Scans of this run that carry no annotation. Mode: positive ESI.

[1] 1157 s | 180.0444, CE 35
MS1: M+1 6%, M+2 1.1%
56.966:41 74.976:2 75.003:2 75.044:2 97.992:18 116.002:47 134.013:100 134.999:5 139.018:4 152.023:21 153.010:4 156.981:4 156.987:33 157.028:11 174.985:48 174.999:10 175.039:3

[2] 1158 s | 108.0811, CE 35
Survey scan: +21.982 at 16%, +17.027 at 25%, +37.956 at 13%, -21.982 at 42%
59.074:2 66.917:2 69.075:2 81.045:3 108.081:100

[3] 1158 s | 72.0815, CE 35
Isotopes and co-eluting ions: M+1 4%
53.039:1 55.055:21 56.050:1 57.058:8 72.082:100

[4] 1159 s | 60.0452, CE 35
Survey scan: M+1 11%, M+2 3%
60.045:100 60.082:2

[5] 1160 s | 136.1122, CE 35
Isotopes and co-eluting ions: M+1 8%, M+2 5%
121.089:2 136.112:100

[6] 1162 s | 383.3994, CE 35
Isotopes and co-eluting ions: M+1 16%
60.042:41 84.097:39 96.061:40 109.928:40 119.865:42 162.853:42 266.956:49 290.928:100 311.061:45 324.655:45 338.389:44

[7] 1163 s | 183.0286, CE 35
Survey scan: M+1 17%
56.966:3 72.049:3 82.066:3 93.949:3 110.072:8 121.032:3 135.992:8 136.000:3 136.997:70 153.009:4 154.010:4 155.007:100 156.987:9 160.013:30 166.134:6 166.184:3 174.997:3 178.023:46

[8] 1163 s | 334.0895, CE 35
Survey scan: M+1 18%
72.061:5 94.007:5 139.958:4 218.792:14 245.096:4 246.011:6 284.924:8 286.042:15 288.058:100 292.904:16 306.068:83 310.915:78 311.074:14 329.085:8

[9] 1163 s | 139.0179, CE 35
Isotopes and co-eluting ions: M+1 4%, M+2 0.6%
56.966:100 63.985:5 82.076:7 97.992:19 104.074:7 116.002:18 134.013:14

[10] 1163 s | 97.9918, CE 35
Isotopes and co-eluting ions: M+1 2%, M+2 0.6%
56.966:100 74.976:1

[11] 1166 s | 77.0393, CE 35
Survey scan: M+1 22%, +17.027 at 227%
50.016:46 51.024:100 55.837:29 72.055:37 72.095:31 77.039:95

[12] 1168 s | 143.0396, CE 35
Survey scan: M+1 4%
60.958:3 66.982:1 71.988:2 75.093:2 78.998:2 95.050:3 97.008:18 99.884:2 100.113:4 102.014:2 120.024:100 138.034:12 143.040:6

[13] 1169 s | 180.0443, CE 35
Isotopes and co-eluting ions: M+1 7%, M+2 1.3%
56.966:32 97.992:21 109.078:2 116.002:49 134.013:100 152.023:27 153.010:5 156.987:48 157.029:15 167.843:2 174.985:66 174.998:14 176.026:3

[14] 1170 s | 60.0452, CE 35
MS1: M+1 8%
60.045:100 60.082:2

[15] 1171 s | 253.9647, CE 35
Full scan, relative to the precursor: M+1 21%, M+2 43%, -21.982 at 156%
69.071:5 119.007:3 127.945:4 179.850:4 191.919:6 212.938:100 215.822:4 227.029:4 230.950:92 231.076:14 242.011:4 248.954:31 253.965:11

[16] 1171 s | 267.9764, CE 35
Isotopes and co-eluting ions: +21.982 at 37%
69.005:50 125.915:48 128.954:87 136.062:75 160.133:52 192.929:100 217.154:43 252.837:50

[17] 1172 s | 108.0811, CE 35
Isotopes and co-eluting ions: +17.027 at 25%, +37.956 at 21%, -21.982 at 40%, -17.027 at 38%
50.907:2 68.046:2 68.953:2 68.957:2 94.123:2 108.081:100

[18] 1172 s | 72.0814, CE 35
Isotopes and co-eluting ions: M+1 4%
55.055:21 56.050:1 57.058:6 72.082:100

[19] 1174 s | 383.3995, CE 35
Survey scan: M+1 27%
62.022:21 64.083:24 125.000:24 220.277:100 278.966:28 290.928:67 309.984:30

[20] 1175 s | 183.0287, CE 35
56.947:3 65.963:3 68.044:3 99.971:4 104.978:3 110.072:10 123.081:4 134.999:5 135.992:12 136.001:4 136.997:72 155.007:100 156.987:11 157.011:3 160.012:23 166.134:4 178.023:41 178.038:5

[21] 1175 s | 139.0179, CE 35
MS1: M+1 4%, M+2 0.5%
56.966:100 60.087:7 61.905:7 75.920:8 97.992:23 100.070:6 116.002:18 134.013:22

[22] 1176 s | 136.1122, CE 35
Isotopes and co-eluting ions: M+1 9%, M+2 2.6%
121.089:2 136.112:100

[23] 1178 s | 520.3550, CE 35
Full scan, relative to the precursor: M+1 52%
50.943:41 58.090:39 63.908:45 118.042:53 191.210:47 223.779:47 227.057:48 240.999:45 251.048:73 307.109:100 344.085:48 363.172:100 419.235:54

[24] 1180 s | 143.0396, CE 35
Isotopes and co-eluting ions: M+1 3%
57.914:2 69.094:2 71.966:2 72.001:2 78.998:4 95.050:4 97.008:18 100.113:4 102.014:2 120.024:100 136.169:2 138.034:10 143.040:7

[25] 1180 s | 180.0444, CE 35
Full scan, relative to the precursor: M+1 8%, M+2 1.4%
54.978:2 56.966:34 69.004:2 69.006:2 70.907:2 97.992:16 116.002:39 134.013:100 134.999:5 139.018:3 152.023:27 153.010:2 156.987:47 157.029:12 174.985:65 174.999:12 176.026:3

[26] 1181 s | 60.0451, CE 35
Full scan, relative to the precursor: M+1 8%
60.045:100 60.082:1

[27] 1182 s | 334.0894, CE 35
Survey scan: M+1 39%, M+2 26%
52.021:4 56.966:4 64.082:4 69.073:4 72.005:5 116.159:4 216.984:5 222.912:4 284.925:10 286.043:10 288.058:100 292.904:18 304.053:9 306.068:69 310.915:67 311.074:14 324.080:5 329.086:7

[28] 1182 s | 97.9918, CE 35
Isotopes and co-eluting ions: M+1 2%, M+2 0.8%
56.966:100

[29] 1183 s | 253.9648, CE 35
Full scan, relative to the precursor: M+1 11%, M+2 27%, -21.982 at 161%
51.017:4 67.097:3 71.889:4 96.071:4 212.939:100 220.952:8 230.950:86 231.077:11 248.954:28 253.965:8

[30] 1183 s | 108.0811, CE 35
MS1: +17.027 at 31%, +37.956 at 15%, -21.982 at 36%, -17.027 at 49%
61.775:2 66.787:2 68.297:2 68.516:2 69.167:3 70.836:2 71.918:2 84.172:2 108.081:100

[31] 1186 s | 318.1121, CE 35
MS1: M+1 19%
75.071:9 219.017:9 220.281:24 230.034:15 248.044:44 254.033:23 268.049:11 268.946:18 270.064:22 272.044:19 272.080:16 288.074:14 290.090:65 292.923:22 294.937:67 295.096:69 313.106:100 318.112:17

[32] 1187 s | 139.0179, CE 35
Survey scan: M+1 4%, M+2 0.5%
56.966:100 58.912:8 69.900:9 77.018:9 97.077:9 97.992:20 116.002:21 130.133:10 134.012:12

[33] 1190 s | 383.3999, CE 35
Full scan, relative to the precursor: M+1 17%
65.980:13 66.892:15 123.988:15 124.886:19 193.134:17 217.953:100 272.919:22 274.182:24 282.935:20 290.927:35 315.278:16

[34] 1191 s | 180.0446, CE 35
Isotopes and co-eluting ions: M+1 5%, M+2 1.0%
56.966:39 62.982:2 68.989:2 69.060:2 97.992:17 101.033:2 109.053:2 116.002:49 134.013:100 134.999:4 138.055:2 139.018:3 152.023:28 153.010:4 156.987:54 157.029:12 174.985:68 174.998:13

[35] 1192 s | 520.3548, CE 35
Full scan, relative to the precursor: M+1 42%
59.066:49 168.995:51 202.214:52 251.047:59 307.109:70 327.246:51 330.251:53 363.172:100 380.470:62 385.738:52 419.235:98 425.207:50 439.178:54 463.382:49 520.355:64

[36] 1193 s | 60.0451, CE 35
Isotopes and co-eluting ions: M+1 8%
60.045:100 60.082:1

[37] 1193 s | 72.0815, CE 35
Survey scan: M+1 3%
55.055:19 56.050:1 57.058:7 72.082:100

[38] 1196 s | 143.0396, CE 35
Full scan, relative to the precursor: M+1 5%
68.993:2 72.081:3 75.042:2 78.998:2 95.050:3 97.008:19 100.113:4 102.014:4 108.867:2 109.865:2 118.060:2 120.024:100 127.901:2 136.046:2 138.034:13 143.040:7

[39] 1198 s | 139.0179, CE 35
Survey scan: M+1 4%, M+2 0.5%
50.895:6 56.966:100 66.968:10 97.992:15 116.003:14 118.982:8 134.013:21

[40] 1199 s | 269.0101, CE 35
66.093:3 68.938:4 68.944:3 84.925:3 128.954:100 129.073:4 134.999:4 144.928:7 158.015:8 160.038:5 176.026:10 198.962:4 202.921:4 228.916:5

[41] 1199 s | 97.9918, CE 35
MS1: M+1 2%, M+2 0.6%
56.966:100 74.976:1

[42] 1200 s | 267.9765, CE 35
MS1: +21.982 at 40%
128.954:62 129.085:43 136.062:100 168.136:41 169.194:41 210.752:44 227.034:61

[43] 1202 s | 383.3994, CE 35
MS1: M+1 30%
54.977:15 63.915:21 72.067:23 72.914:20 151.103:16 217.199:100 226.934:21 282.934:19 290.927:48 304.071:20

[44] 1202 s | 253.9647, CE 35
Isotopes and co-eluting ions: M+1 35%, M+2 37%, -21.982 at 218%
111.071:4 212.939:91 230.949:100 248.954:27 253.965:16

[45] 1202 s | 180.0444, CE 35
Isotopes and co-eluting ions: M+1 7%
56.966:31 74.045:2 84.084:2 85.975:2 97.992:19 116.002:40 134.013:100 138.055:2 138.949:2 139.018:3 152.023:24 153.009:6 156.987:44 157.029:11 158.990:2 174.985:70 174.998:14 176.989:3

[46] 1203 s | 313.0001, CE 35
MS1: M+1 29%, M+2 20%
52.911:11 72.057:11 91.055:100 101.999:11 128.954:13 149.024:38 153.159:10 206.811:13 239.068:10 271.236:11 286.907:62 286.925:13 304.917:60

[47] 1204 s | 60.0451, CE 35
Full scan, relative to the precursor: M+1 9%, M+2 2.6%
60.045:100 60.082:1

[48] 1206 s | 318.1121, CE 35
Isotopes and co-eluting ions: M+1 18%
217.949:37 219.018:8 230.034:11 248.044:45 254.034:24 268.946:18 270.065:15 272.044:13 272.081:11 288.075:16 290.091:83 292.923:16 294.936:52 295.066:11 295.096:59 301.979:8 313.107:100 318.112:12

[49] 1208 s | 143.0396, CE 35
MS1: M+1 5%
71.902:2 95.050:2 97.008:19 100.113:4 102.013:2 102.046:2 120.024:100 124.096:2 138.034:11 143.040:6

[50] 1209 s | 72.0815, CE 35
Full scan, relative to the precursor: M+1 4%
53.039:1 55.055:19 56.050:1 57.058:7 72.082:100

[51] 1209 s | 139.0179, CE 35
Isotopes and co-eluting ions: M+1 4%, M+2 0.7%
54.086:8 56.966:100 97.992:10 116.002:19 134.012:20 134.884:9

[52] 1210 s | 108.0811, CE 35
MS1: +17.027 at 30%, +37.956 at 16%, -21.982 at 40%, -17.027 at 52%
63.684:3 63.846:2 70.793:3 83.996:2 88.514:2 108.081:100

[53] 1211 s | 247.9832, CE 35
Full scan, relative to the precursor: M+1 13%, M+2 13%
128.953:6 154.998:100 173.008:34 178.014:100 180.977:7 196.025:6 198.971:5 198.988:9 203.994:9 206.934:33 218.071:28 222.004:5 224.944:57 231.173:5 242.956:9

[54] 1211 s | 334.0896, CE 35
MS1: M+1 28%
54.084:5 68.945:4 128.954:4 189.905:5 267.747:5 270.048:8 284.924:8 286.042:12 288.058:100 292.905:16 297.920:4 304.053:8 306.068:82 310.914:83 311.044:5 311.074:13 328.926:8 329.085:10

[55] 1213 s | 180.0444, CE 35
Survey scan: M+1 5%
56.966:28 97.992:15 111.133:2 116.002:37 134.013:100 134.999:4 139.018:3 152.023:24 153.009:4 156.987:55 157.029:11 157.158:2 174.985:61 174.999:13 175.039:2

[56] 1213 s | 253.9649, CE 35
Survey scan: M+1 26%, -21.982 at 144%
66.901:4 67.047:5 74.897:4 128.954:6 159.909:5 212.939:99 224.991:5 230.950:100 248.954:34 253.966:17

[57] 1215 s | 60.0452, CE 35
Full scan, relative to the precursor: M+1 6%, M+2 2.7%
60.045:100 60.082:1

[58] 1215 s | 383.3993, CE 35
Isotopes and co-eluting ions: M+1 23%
61.075:18 68.979:25 71.942:21 153.827:19 189.832:21 193.133:30 217.016:100 217.029:48 274.068:23 290.927:44 293.163:21 301.979:26

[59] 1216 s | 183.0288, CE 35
56.966:4 58.964:3 95.086:5 98.985:3 110.072:11 117.981:9 118.986:4 119.086:3 135.992:11 136.997:68 154.010:3 155.007:100 156.987:10 160.012:32 166.134:4 174.997:4 178.023:49 183.028:3

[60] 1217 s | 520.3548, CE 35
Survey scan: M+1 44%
123.041:42 213.000:39 251.047:76 363.172:100 416.842:42 475.298:56

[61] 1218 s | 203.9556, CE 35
69.030:2 136.950:14 136.988:4 154.998:100 160.004:2 162.929:10 173.009:26 173.914:2 178.014:61 180.909:4 180.940:7 180.977:2 180.994:3 196.025:3 198.919:3 198.989:7 201.031:4 203.956:3

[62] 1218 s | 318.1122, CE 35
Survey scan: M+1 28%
201.007:12 224.945:8 227.044:7 230.034:10 248.044:51 254.034:27 268.049:13 268.947:23 270.065:19 272.043:15 272.080:15 288.075:15 290.090:72 292.923:21 294.937:53 295.096:61 313.107:100 318.113:10

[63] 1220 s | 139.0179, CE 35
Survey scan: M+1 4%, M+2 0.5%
52.000:8 56.966:100 60.033:7 64.957:9 79.064:12 97.992:17 103.870:8 116.002:24 123.948:9 134.013:21

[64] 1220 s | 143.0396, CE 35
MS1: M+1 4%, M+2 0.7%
60.958:3 63.915:2 64.029:1 82.005:2 95.050:3 97.008:20 100.113:3 102.014:2 105.045:2 120.024:100 127.973:2 137.090:2 138.034:12 143.040:6

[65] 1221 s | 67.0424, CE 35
59.045:83 63.590:100 65.074:88

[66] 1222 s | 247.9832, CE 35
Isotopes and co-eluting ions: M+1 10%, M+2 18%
68.939:5 74.932:4 95.050:4 128.074:4 128.954:12 136.988:4 154.998:95 173.009:28 178.014:100 180.978:7 189.163:5 196.025:7 198.971:9 201.030:4 203.994:8 206.934:31 224.944:57 242.956:9

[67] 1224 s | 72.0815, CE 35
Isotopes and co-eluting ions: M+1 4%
55.055:18 56.050:1 57.058:7 72.082:100

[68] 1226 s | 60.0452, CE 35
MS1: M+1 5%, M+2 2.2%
60.045:100 60.082:1

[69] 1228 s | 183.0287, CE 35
57.911:3 63.948:3 99.971:3 110.072:10 118.986:4 135.992:8 136.997:69 154.002:3 154.010:4 155.007:100 156.987:16 160.012:29 166.134:5 174.997:5 178.023:56

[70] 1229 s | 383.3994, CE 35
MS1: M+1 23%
52.911:9 63.979:9 105.990:9 132.147:8 193.134:10 214.155:59 214.168:100 290.928:19 302.001:20

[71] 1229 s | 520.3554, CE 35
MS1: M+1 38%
94.889:35 134.097:38 171.008:33 193.174:31 215.119:36 251.048:56 363.172:100

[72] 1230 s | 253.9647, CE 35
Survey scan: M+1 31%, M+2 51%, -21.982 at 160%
60.935:4 68.987:5 68.989:4 69.027:3 74.921:5 124.061:4 128.954:6 199.096:3 210.039:4 212.939:93 219.819:18 230.950:100 248.954:32 253.965:9

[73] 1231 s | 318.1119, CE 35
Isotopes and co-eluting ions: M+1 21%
219.018:9 227.052:7 230.033:13 248.044:41 254.034:29 268.049:14 268.946:17 270.065:24 272.044:12 272.080:13 288.076:17 290.090:77 292.924:22 294.921:7 294.937:46 295.096:70 313.106:100 318.111:10

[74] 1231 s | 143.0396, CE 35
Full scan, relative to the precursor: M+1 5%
60.958:2 69.011:1 71.967:2 74.981:2 75.015:2 86.082:2 93.939:2 97.008:18 100.113:3 102.014:3 120.024:100 137.835:2 138.034:11 143.040:5

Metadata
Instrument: Q Exactive
Sample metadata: treatment: 13C7,15N-labelled homarine; setting: Puget Sound seawater, 8 m depth, summer; material: marine particulate matter on filter; method: HILIC positive mode DDA; latitude and longitude as deposited: 48.15 N, 123.01 W; time: 6 hours; dose: 90 nM
Study: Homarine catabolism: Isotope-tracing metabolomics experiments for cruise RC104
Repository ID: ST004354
